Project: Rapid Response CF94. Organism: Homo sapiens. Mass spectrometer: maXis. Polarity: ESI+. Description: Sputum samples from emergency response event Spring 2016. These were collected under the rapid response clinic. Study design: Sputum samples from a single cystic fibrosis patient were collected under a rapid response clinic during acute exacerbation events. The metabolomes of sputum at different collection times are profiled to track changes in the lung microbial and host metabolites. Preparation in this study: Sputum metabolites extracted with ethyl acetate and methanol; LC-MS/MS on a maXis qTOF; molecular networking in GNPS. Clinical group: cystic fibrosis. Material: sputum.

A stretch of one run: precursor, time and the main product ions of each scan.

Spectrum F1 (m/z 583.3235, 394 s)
95.089:190; 97.104:112; 98.985:91; 109.027:87; 127.033:115; 133.087:90
140.065:96; 146.982:86; 147.120:99; 151.147:181; 155.009:1000; 184.070:94
243.031:145; 264.247:103; 267.265:203; 274.194:97; 310.138:90; 317.062:94
341.304:404; 342.310:118; 349.196:102; 356.034:97; 372.230:91; 394.217:105
421.270:124; 434.249:103; 495.232:93; 565.300:127

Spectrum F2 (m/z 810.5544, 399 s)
102.058:48; 104.108:59; 111.082:52; 121.065:60; 125.067:49; 131.071:84
133.088:154; 136.898:48; 153.078:53; 175.099:63; 175.137:49; 177.111:78
179.042:51; 184.071:1000; 185.075:152; 209.122:66; 221.134:72; 247.206:58
291.231:84; 327.208:48; 331.189:49; 341.307:51; 449.263:49; 526.307:50
530.358:60; 664.910:53; 808.585:58; 810.562:66

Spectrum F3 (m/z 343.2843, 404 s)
111.078:112; 116.068:76; 119.087:157; 125.000:90; 129.060:135; 133.086:87
135.116:79; 175.148:82; 181.157:79; 184.070:1000; 185.072:81; 225.807:102
238.219:79; 242.138:79; 253.221:91; 253.278:82; 262.246:197; 264.266:636
265.266:203; 266.274:87; 267.232:85; 283.258:102; 301.143:132; 302.139:84
307.265:109; 312.337:95; 334.188:82; 341.259:209

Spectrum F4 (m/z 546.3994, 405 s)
104.108:292; 110.075:117; 121.065:469; 132.925:101; 133.085:956; 146.980:179
147.081:223; 165.090:449; 177.000:105; 177.111:242; 183.199:102; 184.072:1000
195.002:280; 209.114:117; 247.203:254; 248.203:124; 249.210:104; 273.219:159
282.032:140; 291.229:861; 292.234:162; 341.304:204; 403.229:248; 443.258:112
461.260:509; 487.206:105; 487.277:710; 488.282:223

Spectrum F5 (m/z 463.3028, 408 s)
97.106:25; 98.987:44; 111.122:44; 112.130:27; 113.001:28; 120.079:26
121.098:26; 123.073:26; 142.025:39; 155.012:41; 184.078:46; 186.083:26
264.273:41; 292.827:26; 293.781:26; 294.313:1000; 295.316:127; 312.322:280
313.324:35; 313.353:61; 338.208:27; 378.194:28; 392.291:52; 412.439:30
417.704:26; 448.312:35; 448.396:29; 463.302:589

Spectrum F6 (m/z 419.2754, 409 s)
98.987:79; 109.105:68; 119.090:84; 121.100:63; 125.998:78; 133.085:70
140.035:152; 142.055:74; 155.016:110; 155.069:116; 188.120:77; 205.189:75
210.972:68; 219.207:85; 222.012:64; 233.148:63; 255.154:82; 264.270:64
267.199:84; 293.130:125; 294.309:70; 296.123:88; 305.837:61; 334.172:71
362.261:74; 377.174:77; 404.273:75; 419.275:1000

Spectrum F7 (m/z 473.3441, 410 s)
110.071:104; 123.079:89; 133.085:92; 140.152:76; 165.092:109; 171.820:71
173.078:97; 190.159:81; 193.084:79; 207.106:77; 209.094:79; 221.047:91
235.103:86; 248.213:86; 258.032:104; 265.101:72; 285.174:79; 291.238:77
295.203:74; 296.855:69; 297.064:74; 319.186:69; 325.333:67; 357.247:108
452.124:72; 468.750:71; 471.332:67; 473.343:1000

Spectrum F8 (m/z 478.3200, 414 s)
97.102:116; 144.076:145; 148.965:89; 166.100:81; 179.092:93; 184.069:153
206.055:83; 209.183:95; 225.180:118; 229.137:114; 237.238:109; 240.036:91
240.094:85; 241.053:159; 261.151:124; 284.030:105; 315.185:126; 319.224:107
323.054:112; 330.206:110; 339.288:93; 342.226:93; 362.257:97; 364.201:109
431.210:95; 454.808:112; 473.128:87; 478.319:1000

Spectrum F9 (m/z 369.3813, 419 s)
107.083:83; 109.103:71; 115.090:76; 123.123:100; 124.089:79; 148.090:100
173.131:63; 185.079:82; 198.972:65; 203.073:70; 213.109:96; 215.170:82
224.057:75; 231.203:86; 232.077:85; 233.020:85; 242.131:72; 256.123:63
257.745:122; 268.302:89; 272.144:65; 283.180:75; 287.343:79; 299.133:96
301.179:82; 310.284:82; 324.323:1000; 325.326:204

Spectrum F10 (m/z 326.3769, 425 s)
62.896:56; 96.094:69; 109.102:79; 119.084:207; 125.003:67; 127.074:104
130.103:60; 131.000:73; 132.096:54; 133.058:84; 135.115:78; 159.040:80
165.125:65; 184.207:180; 185.208:56; 186.218:708; 187.217:55; 197.953:67
205.106:69; 223.076:54; 236.236:102; 239.085:56; 262.315:63; 267.121:63
269.126:54; 286.312:55; 324.341:53; 326.375:1000

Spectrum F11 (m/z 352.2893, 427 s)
79.891:13; 95.087:22; 104.108:20; 118.077:13; 121.065:14; 122.137:14
125.002:57; 150.088:34; 153.127:13; 166.059:35; 168.195:14; 171.203:13
184.041:15; 184.072:1000; 185.075:46; 186.077:18; 194.115:22; 195.236:17
234.987:15; 255.293:17; 256.260:38; 262.249:156; 263.256:44; 264.267:326
265.268:120; 266.271:22; 289.162:17; 304.264:13

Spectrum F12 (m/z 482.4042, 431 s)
132.879:60; 133.086:1000; 134.087:190; 139.114:72; 147.112:85; 173.024:82
177.112:142; 180.887:67; 184.071:95; 195.120:236; 196.129:71; 201.106:85
239.149:209; 242.156:78; 252.276:65; 283.175:294; 308.327:192; 309.329:82
326.343:93; 339.320:88; 339.349:95; 357.247:64; 362.258:66; 372.295:65
390.139:65; 417.270:64; 421.307:62; 438.306:67

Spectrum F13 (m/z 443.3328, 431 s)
110.073:62; 120.042:65; 121.101:96; 133.104:77; 136.917:78; 153.044:61
154.941:82; 181.031:72; 181.071:64; 223.094:108; 254.094:81; 261.129:113
266.969:72; 279.214:72; 297.280:72; 303.149:78; 308.883:77; 311.284:64
314.223:72; 315.725:85; 321.206:62; 331.218:65; 339.221:65; 343.242:62
349.843:79; 413.838:108; 434.208:95; 443.334:1000

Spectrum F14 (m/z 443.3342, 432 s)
104.042:43; 121.066:40; 129.137:43; 140.072:52; 161.127:34; 165.090:40
174.150:48; 191.188:49; 201.134:36; 222.987:46; 253.141:42; 253.987:45
259.208:36; 261.122:59; 275.058:36; 282.071:34; 295.196:32; 297.279:33
299.226:42; 303.184:36; 331.131:36; 333.175:34; 341.293:38; 353.231:41
355.212:33; 363.253:35; 387.247:34; 443.335:1000

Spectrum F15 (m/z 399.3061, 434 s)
104.112:83; 124.996:71; 130.069:85; 131.087:146; 131.932:75; 140.065:80
153.054:80; 162.944:144; 184.074:70; 198.967:69; 207.072:96; 223.052:72
228.972:85; 236.245:92; 240.097:72; 247.231:66; 255.999:84; 264.261:75
267.131:78; 293.164:87; 316.216:67; 319.187:105; 331.223:71; 333.109:75
338.343:70; 348.732:89; 366.248:88; 399.305:1000

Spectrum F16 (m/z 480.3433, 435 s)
111.116:121; 127.092:147; 133.088:130; 134.090:125; 164.906:110; 173.018:117
183.171:136; 184.071:223; 186.069:119; 193.045:121; 197.984:156; 220.893:203
223.091:141; 241.121:147; 254.126:110; 256.263:128; 264.270:184; 266.280:136
308.328:1000; 309.331:320; 326.343:428; 330.314:117; 337.269:115; 339.284:158
358.232:123; 371.777:117; 406.307:132; 462.320:141

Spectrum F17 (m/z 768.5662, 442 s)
87.038:45; 93.069:38; 121.105:41; 125.001:39; 131.866:40; 162.949:39
164.007:69; 184.072:1000; 185.075:106; 186.078:96; 194.998:43; 203.176:51
204.087:38; 230.110:39; 329.152:46; 341.308:121; 405.293:41; 438.863:41
477.388:39; 482.314:41; 546.451:41; 597.478:49; 627.535:179; 628.540:74
629.548:63; 713.527:39; 725.570:45; 766.535:53

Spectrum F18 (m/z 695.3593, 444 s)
123.119:119; 138.052:132; 156.061:123; 165.113:119; 177.108:146; 184.071:1000
185.073:146; 186.074:153; 331.164:169; 359.252:130; 366.134:142; 373.231:119
374.311:121; 401.134:194; 409.313:132; 432.813:137; 478.335:158; 514.422:119
525.208:126; 552.513:144; 553.539:130; 555.465:123; 581.242:185; 637.307:646
638.457:144; 639.393:144; 643.920:148; 669.392:146

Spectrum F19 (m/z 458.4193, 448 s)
95.087:289; 98.103:291; 120.090:209; 121.050:149; 138.137:180; 139.114:147
140.063:135; 151.129:149; 156.138:327; 157.143:226; 174.147:1000; 175.061:130
175.153:255; 176.991:132; 211.203:144; 212.229:161; 283.287:142; 316.729:154
325.308:550; 326.310:209; 339.305:149; 343.219:159; 345.196:132; 361.215:139
366.100:166; 415.318:156; 419.082:144; 440.392:127

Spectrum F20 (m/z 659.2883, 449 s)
149.064:110; 168.066:100; 184.070:414; 186.071:110; 191.117:106; 209.137:102
261.180:130; 264.265:147; 274.095:138; 286.313:104; 296.156:129; 304.177:121
321.227:108; 329.195:104; 341.248:104; 353.257:104; 359.222:125; 397.265:102
416.190:108; 418.325:125; 515.365:121; 526.179:110; 539.134:127; 582.360:123
584.261:104; 638.309:115; 640.300:138; 659.285:1000

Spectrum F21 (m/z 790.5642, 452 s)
84.977:22; 117.853:22; 125.000:24; 168.065:26; 184.072:1000; 185.077:148
186.079:59; 208.003:22; 282.278:18; 339.288:26; 341.314:24; 387.278:17
419.254:19; 421.266:22; 422.258:18; 525.432:17; 553.261:19; 602.520:18
603.529:115; 603.648:21; 604.532:43; 605.549:46; 606.547:17; 647.612:19
649.507:21; 787.618:22; 788.563:18; 788.616:39

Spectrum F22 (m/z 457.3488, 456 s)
95.089:41; 96.094:42; 98.100:39; 109.103:33; 111.114:33; 114.094:44
117.071:37; 123.015:48; 133.085:40; 136.116:36; 139.037:46; 156.141:89
162.946:41; 174.149:208; 175.148:78; 176.128:34; 184.072:35; 185.070:36
207.129:36; 222.124:43; 282.162:41; 305.698:34; 325.308:76; 326.309:56
352.358:100; 353.355:43; 399.714:43; 457.347:1000

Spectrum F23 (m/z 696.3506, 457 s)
93.017:71; 120.963:88; 149.130:108; 157.098:61; 182.052:63; 184.071:1000
218.146:66; 255.173:60; 295.159:64; 306.146:70; 307.260:69; 313.142:63
337.274:104; 347.145:69; 354.266:62; 361.267:81; 457.287:61; 503.222:70
526.047:67; 551.497:107; 552.495:95; 581.245:78; 582.248:62; 637.302:232
638.314:106; 641.481:70; 659.289:271; 678.997:60

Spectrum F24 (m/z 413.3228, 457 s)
109.102:63; 110.069:60; 115.073:68; 124.087:60; 129.107:69; 147.121:84
153.056:119; 157.076:77; 162.946:55; 179.039:60; 184.064:93; 216.131:70
217.105:68; 230.131:72; 233.145:93; 248.132:56; 269.169:67; 270.279:60
293.171:70; 314.205:88; 319.214:67; 322.011:65; 337.212:101; 338.189:58
338.211:92; 341.168:63; 362.261:58; 413.324:1000

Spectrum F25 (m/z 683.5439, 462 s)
142.053:46; 175.108:44; 179.060:51; 179.105:56; 184.071:296; 185.071:58
215.149:45; 264.264:66; 282.174:52; 289.138:47; 305.239:45; 322.139:55
324.273:46; 327.226:57; 337.031:58; 351.248:301; 352.246:105; 353.223:56
353.262:1000; 354.267:217; 354.316:58; 355.768:59; 356.267:48; 370.230:47
495.454:45; 547.496:46; 645.554:50; 680.576:45

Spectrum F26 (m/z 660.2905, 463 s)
97.106:193; 117.092:139; 150.134:147; 151.039:142; 157.118:142; 179.105:137
184.072:1000; 193.081:173; 205.094:180; 211.101:186; 264.265:245; 275.093:147
345.211:160; 350.259:150; 370.341:160; 374.303:178; 399.229:175; 433.184:186
434.323:134; 469.261:191; 500.349:150; 520.507:165; 521.518:131; 582.244:266
583.243:131; 589.046:134; 658.303:152; 660.291:750

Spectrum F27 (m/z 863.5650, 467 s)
95.087:155; 123.115:124; 147.110:134; 177.108:141; 184.071:522; 185.079:134
223.127:143; 225.105:126; 230.077:148; 231.091:148; 252.282:160; 283.026:253
292.100:131; 299.336:143; 333.229:172; 337.185:167; 364.300:146; 421.266:150
466.146:129; 581.272:126; 600.519:129; 601.526:289; 602.513:418; 603.533:1000
604.536:458; 605.543:169; 626.800:153; 725.562:160

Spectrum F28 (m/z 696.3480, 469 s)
115.058:133; 119.079:129; 120.083:138; 146.984:162; 184.073:1000; 185.075:236
187.123:157; 214.972:136; 229.113:138; 279.268:160; 295.111:160; 297.938:148
337.221:190; 337.275:560; 337.327:157; 339.290:186; 393.089:219; 399.165:152
523.456:129; 526.174:141; 551.500:141; 581.243:548; 582.248:262; 637.309:855
638.302:338; 659.290:917; 659.430:155; 660.120:143

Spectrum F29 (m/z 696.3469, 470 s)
91.053:91; 133.088:123; 146.984:91; 147.989:115; 163.099:88; 163.149:89
169.067:89; 184.071:1000; 185.075:253; 191.180:93; 247.243:89; 251.243:104
282.277:88; 311.251:130; 337.020:135; 337.274:451; 343.101:104; 349.229:89
397.281:96; 516.471:91; 525.235:104; 528.392:94; 581.247:447; 582.245:193
637.308:566; 638.306:292; 639.313:93; 659.289:742

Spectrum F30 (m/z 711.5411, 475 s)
97.096:59; 140.140:58; 160.112:79; 163.167:65; 184.072:1000; 185.075:116
186.073:136; 197.146:68; 239.242:87; 241.220:64; 251.238:69; 334.264:59
337.271:179; 407.300:86; 445.223:59; 508.502:68; 528.478:216; 529.476:161
570.439:66; 573.484:114; 599.493:60; 637.318:92; 652.471:175; 653.445:92
653.548:65; 699.546:62; 708.548:99; 711.537:151

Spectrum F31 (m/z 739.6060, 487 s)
137.133:14; 164.005:31; 177.114:13; 184.072:321; 185.075:17; 204.182:14
221.171:13; 223.822:14; 306.281:15; 307.280:19; 357.149:16; 361.271:34
375.670:16; 378.281:15; 379.144:14; 379.191:14; 381.063:14; 381.114:14
381.295:1000; 382.299:216; 383.301:65; 420.809:13; 599.500:31; 601.513:53
601.636:13; 602.535:19; 603.538:37; 735.555:17

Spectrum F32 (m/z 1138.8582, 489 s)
155.880:109; 204.085:101; 215.141:111; 274.089:107; 324.237:107; 366.136:109
389.334:93; 439.229:103; 520.495:101; 564.407:130; 625.526:107; 711.506:91
717.600:105; 728.580:81; 758.562:81; 780.547:1000; 780.654:105; 780.692:91
781.552:856; 782.568:202; 782.664:85; 783.587:105; 784.581:148; 785.163:81
788.531:85; 791.290:87; 825.640:121; 831.602:91

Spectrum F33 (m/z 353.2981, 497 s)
93.059:68; 104.106:72; 109.106:81; 117.068:68; 125.005:96; 137.128:65
141.123:63; 153.127:60; 162.113:89; 184.071:1000; 185.075:174; 203.183:72
214.098:64; 217.151:78; 230.140:74; 239.230:60; 249.219:82; 257.266:67
264.267:305; 277.148:62; 277.221:89; 291.153:64; 296.191:64; 305.277:60
307.134:63; 338.303:62; 351.171:63; 351.221:92

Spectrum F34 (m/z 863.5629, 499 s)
62.899:135; 150.107:180; 173.128:133; 184.071:1000; 186.072:122; 203.098:114
203.182:146; 204.088:118; 221.097:129; 252.272:140; 264.268:212; 265.264:144
389.158:127; 417.176:127; 491.748:133; 502.575:109; 520.506:365; 521.503:189
578.528:137; 593.440:116; 600.532:157; 601.512:206; 601.544:157; 601.581:157
603.536:714; 604.541:425; 780.552:116; 844.618:182

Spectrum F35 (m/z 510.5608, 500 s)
104.123:118; 129.141:129; 144.071:145; 158.104:120; 168.072:158; 186.086:120
196.126:124; 202.176:124; 205.086:122; 227.048:109; 227.138:154; 254.280:111
258.277:163; 274.089:163; 282.312:210; 282.354:147; 283.324:235; 286.307:109
323.164:170; 369.435:109; 411.241:120; 425.840:186; 491.391:111; 492.547:247
493.556:122; 499.270:170; 508.547:124; 510.558:1000

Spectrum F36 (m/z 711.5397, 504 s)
64.979:52; 137.103:71; 157.135:53; 177.166:51; 181.087:77; 183.204:57
184.072:1000; 184.125:52; 185.038:61; 185.076:272; 186.079:123; 291.272:67
299.302:71; 337.268:119; 351.249:71; 351.265:84; 357.154:54; 361.278:52
381.296:53; 390.323:53; 528.473:109; 529.473:54; 650.483:53; 652.471:156
653.465:70; 654.477:123; 668.440:58; 711.532:136

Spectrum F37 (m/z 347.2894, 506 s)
97.022:118; 98.984:66; 104.112:76; 108.012:70; 109.100:78; 119.086:87
121.098:83; 125.000:191; 127.002:142; 131.000:95; 148.082:107; 151.039:73
151.078:107; 159.115:68; 184.071:1000; 185.077:71; 187.077:84; 189.113:66
193.086:79; 203.138:121; 225.108:110; 230.136:257; 231.134:76; 241.118:97
249.134:78; 250.252:424; 251.253:302; 264.266:121

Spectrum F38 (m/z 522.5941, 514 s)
123.042:94; 141.091:116; 157.101:134; 162.067:154; 169.080:132; 173.021:140
177.108:136; 184.076:147; 190.129:123; 217.003:140; 220.138:143; 263.147:101
274.197:94; 291.150:116; 298.299:110; 319.022:118; 321.217:147; 345.204:138
350.377:619; 368.387:136; 381.282:158; 392.247:116; 417.315:110; 433.277:116
448.216:110; 469.948:96; 520.995:127; 522.595:1000

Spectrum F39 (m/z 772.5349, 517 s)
48.958:34; 96.129:35; 121.103:36; 164.005:89; 168.069:40; 171.201:33
184.072:1000; 185.074:142; 204.084:40; 252.977:42; 264.267:89; 287.255:36
314.080:46; 315.082:40; 339.289:75; 361.272:128; 361.346:42; 362.270:45
366.150:47; 385.268:40; 387.289:83; 416.290:40; 528.671:34; 628.543:65
629.552:64; 729.475:45; 731.497:35; 770.565:46

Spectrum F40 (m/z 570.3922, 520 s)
97.041:108; 97.102:150; 116.066:115; 146.000:143; 146.092:157; 173.133:134
176.988:648; 177.031:108; 185.076:136; 207.063:131; 213.079:103; 231.094:139
236.125:141; 253.062:188; 325.161:115; 393.247:106; 401.209:113; 402.405:113
420.418:108; 431.399:106; 510.348:181; 511.240:139; 520.617:120; 521.579:110
527.347:1000; 527.735:153; 528.343:164; 528.457:117

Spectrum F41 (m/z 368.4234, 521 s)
93.073:87; 107.086:90; 110.096:81; 111.120:81; 113.054:90; 121.061:71
125.001:90; 134.841:56; 141.130:96; 143.083:74; 147.120:104; 161.129:71
179.182:87; 181.047:87; 184.080:99; 213.125:36; 254.085:98; 254.145:70
255.176:68; 264.267:82; 265.101:60; 265.276:68; 281.197:70; 309.277:51
334.017:90; 339.206:56; 355.142:70; 368.422:1000

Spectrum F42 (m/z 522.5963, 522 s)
109.099:104; 122.100:124; 135.002:106; 140.065:102; 155.009:94; 160.064:159
164.926:112; 179.036:116; 184.074:79; 197.115:96; 202.122:114; 285.147:87
287.084:118; 311.287:96; 323.197:128; 324.925:94; 329.152:81; 350.379:445
368.378:85; 403.295:83; 411.237:94; 417.846:102; 460.314:89; 463.236:106
486.140:91; 503.071:110; 518.533:98; 522.597:1000

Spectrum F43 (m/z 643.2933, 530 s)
141.086:82; 141.163:75; 155.101:87; 162.125:75; 171.149:96; 175.074:79
177.113:81; 207.101:82; 228.131:76; 229.146:98; 234.147:110; 262.148:76
266.138:87; 269.149:90; 280.151:154; 300.124:99; 317.196:96; 320.145:149
321.152:113; 338.186:98; 348.769:106; 391.274:76; 443.200:76; 453.114:90
492.542:84; 534.317:79; 641.526:130; 643.295:1000

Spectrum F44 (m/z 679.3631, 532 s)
119.084:52; 125.001:65; 138.934:77; 148.086:71; 150.090:57; 184.072:1000
185.070:157; 239.122:67; 261.132:60; 286.320:54; 290.292:62; 311.249:61
313.265:87; 317.179:57; 320.149:52; 325.108:59; 335.183:53; 351.284:64
383.330:53; 395.272:52; 509.192:112; 538.475:66; 618.400:55; 621.313:90
621.325:77; 622.320:67; 643.318:81; 677.421:92

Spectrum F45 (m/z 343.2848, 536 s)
95.089:169; 121.103:109; 129.125:107; 184.071:1000; 184.101:99; 185.073:331
186.076:107; 193.194:99; 207.169:144; 219.207:95; 221.239:113; 254.056:117
256.114:119; 256.263:99; 264.267:928; 265.269:111; 265.308:119; 267.118:97
281.156:121; 282.304:95; 285.174:121; 285.227:101; 299.308:109; 300.191:154
301.137:222; 303.148:140; 341.226:103; 341.391:113

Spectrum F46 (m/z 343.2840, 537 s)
95.093:153; 105.070:121; 109.107:153; 124.089:149; 124.996:112; 126.096:124
129.872:110; 137.100:178; 167.067:119; 184.072:1000; 184.163:124; 185.075:101
186.072:105; 240.233:108; 242.939:169; 263.005:112; 264.095:98; 264.267:916
265.265:124; 266.274:98; 273.158:128; 288.044:103; 297.297:108; 325.287:126
327.125:103; 328.291:110; 341.208:119; 341.275:117

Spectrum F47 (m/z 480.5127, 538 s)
95.081:119; 107.085:110; 121.105:125; 140.824:114; 149.130:160; 163.203:114
176.102:132; 195.158:147; 222.110:276; 226.255:108; 229.237:102; 254.284:220
256.255:102; 263.156:136; 268.302:99; 284.285:102; 309.197:125; 339.283:127
355.157:136; 364.417:102; 381.417:114; 382.407:106; 423.231:114; 435.434:106
464.507:250; 464.534:179; 477.340:112; 480.513:1000

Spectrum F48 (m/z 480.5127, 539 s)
122.102:92; 123.115:92; 135.111:105; 138.098:107; 148.110:68; 153.059:78
183.145:68; 184.077:69; 192.036:78; 222.107:205; 226.252:79; 227.252:81
228.224:77; 256.253:82; 256.798:82; 258.282:72; 263.031:74; 291.265:68
308.285:75; 323.107:87; 324.370:84; 331.175:82; 339.287:71; 340.287:78
436.480:72; 461.313:68; 464.519:202; 480.514:1000

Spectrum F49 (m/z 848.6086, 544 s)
133.085:120; 141.131:134; 184.071:824; 184.147:103; 185.076:92; 229.066:84
236.236:86; 250.256:250; 251.253:134; 264.265:139; 265.270:84; 268.265:174
282.280:97; 406.194:87; 408.328:86; 488.482:199; 506.490:1000; 507.069:113
507.491:336; 508.502:137; 524.544:124; 577.535:87; 613.563:92; 651.387:111
710.605:94; 713.507:86; 788.498:86; 831.597:92

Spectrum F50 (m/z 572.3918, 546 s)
107.070:134; 124.116:125; 186.075:148; 202.121:136; 203.106:144; 221.136:141
223.156:122; 229.125:179; 230.112:158; 239.051:125; 248.127:296; 249.128:127
250.143:125; 266.031:174; 266.137:287; 314.134:134; 317.177:153; 348.190:144
359.222:136; 389.193:134; 442.397:172; 460.272:419; 461.278:207; 507.360:134
512.361:162; 513.385:134; 528.493:167; 572.391:1000

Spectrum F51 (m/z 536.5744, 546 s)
97.028:95; 120.086:90; 122.071:108; 126.059:153; 138.058:181; 164.065:103
165.095:92; 184.071:77; 244.127:69; 263.176:73; 264.266:111; 265.264:76
266.245:71; 269.178:73; 279.267:71; 283.297:73; 284.290:81; 310.264:94
325.222:87; 354.270:92; 364.402:82; 377.205:77; 377.375:84; 403.414:77
492.548:98; 522.520:86; 533.518:79; 536.573:1000
